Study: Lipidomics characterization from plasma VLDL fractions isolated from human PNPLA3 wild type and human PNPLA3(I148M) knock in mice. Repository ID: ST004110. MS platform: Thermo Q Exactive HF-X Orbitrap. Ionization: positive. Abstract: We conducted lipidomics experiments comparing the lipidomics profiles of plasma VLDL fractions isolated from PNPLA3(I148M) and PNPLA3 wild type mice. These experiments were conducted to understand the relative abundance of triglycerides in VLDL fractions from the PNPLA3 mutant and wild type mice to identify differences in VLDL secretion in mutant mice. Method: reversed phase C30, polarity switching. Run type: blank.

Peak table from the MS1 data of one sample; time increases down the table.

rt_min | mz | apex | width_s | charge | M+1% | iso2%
11.99 | 266.222 | 1.2e5 | 8 | - | - | -
12.00 | 758.677 | 2.8e5 | 20 | - | - | -
12.00 | 309.203 | 2.0e5 | 26 | - | - | -
12.00 | 431.384 | 1.8e5 | 11 | - | - | -
12.00 | 267.157 | 1.6e5 | 294 | - | - | -
12.00 | 335.219 | 1.5e5 | 7 | - | - | -
12.00 | 365.192 | 1.3e5 | 7 | - | - | -
12.02 | 772.693 | 4.2e5 | 9 | - | - | -
12.02 | 685.694 | 3.5e5 | 24 | - | - | -
12.02 | 759.717 | 2.3e5 | 21 | - | - | -
12.02 | 1392.223 | 2.3e5 | 17 | 1 | 95 | -
12.02 | 385.292 | 2.1e5 | 24 | - | - | -
12.02 | 323.182 | 2.1e5 | 22 | - | - | -
12.02 | 716.667 | 2.0e5 | 20 | - | - | -
12.02 | 204.159 | 1.7e5 | 32 | - | - | -
12.02 | 327.202 | 1.5e5 | 13 | - | - | -
12.02 | 224.150 | 1.3e5 | 46 | - | - | -
12.02 | 268.102 | 1.3e5 | 4 | - | - | -
12.03 | 798.720 | 4.5e5 | 19 | 1 | 69 | 85
12.03 | 229.166 | 2.3e5 | 91 | - | - | -
12.03 | 537.501 | 1.7e5 | 10 | - | - | -
12.03 | 313.162 | 1.5e5 | 74 | - | - | -
12.03 | 401.352 | 1.4e5 | 12 | - | - | -
12.03 | 400.321 | 1.4e5 | 12 | - | - | -
12.03 | 293.208 | 1.3e5 | 5 | - | - | -
12.05 | 744.702 | 4.6e5 | 5 | - | - | -
12.05 | 814.714 | 4.0e5 | 23 | 1 | 71 | -
12.05 | 202.138 | 2.4e5 | 162 | - | - | -
12.05 | 681.581 | 2.2e5 | 31 | - | - | -
12.05 | 684.640 | 2.1e5 | 9 | - | - | -
12.05 | 719.650 | 2.0e5 | 88 | - | - | -
12.05 | 753.663 | 1.5e5 | 7 | - | - | -
12.05 | 733.551 | 1.5e5 | 7 | - | - | -
12.05 | 673.528 | 1.3e5 | 12 | - | - | -
12.05 | 430.364 | 1.2e5 | 29 | - | - | -
12.06 | 700.636 | 3.3e5 | 18 | - | - | -
12.06 | 787.709 | 2.8e5 | 18 | - | - | -
12.06 | 337.234 | 1.6e5 | 15 | - | - | -
12.06 | 256.191 | 1.6e5 | 60 | - | - | -
12.06 | 392.287 | 1.5e5 | 30 | - | - | -
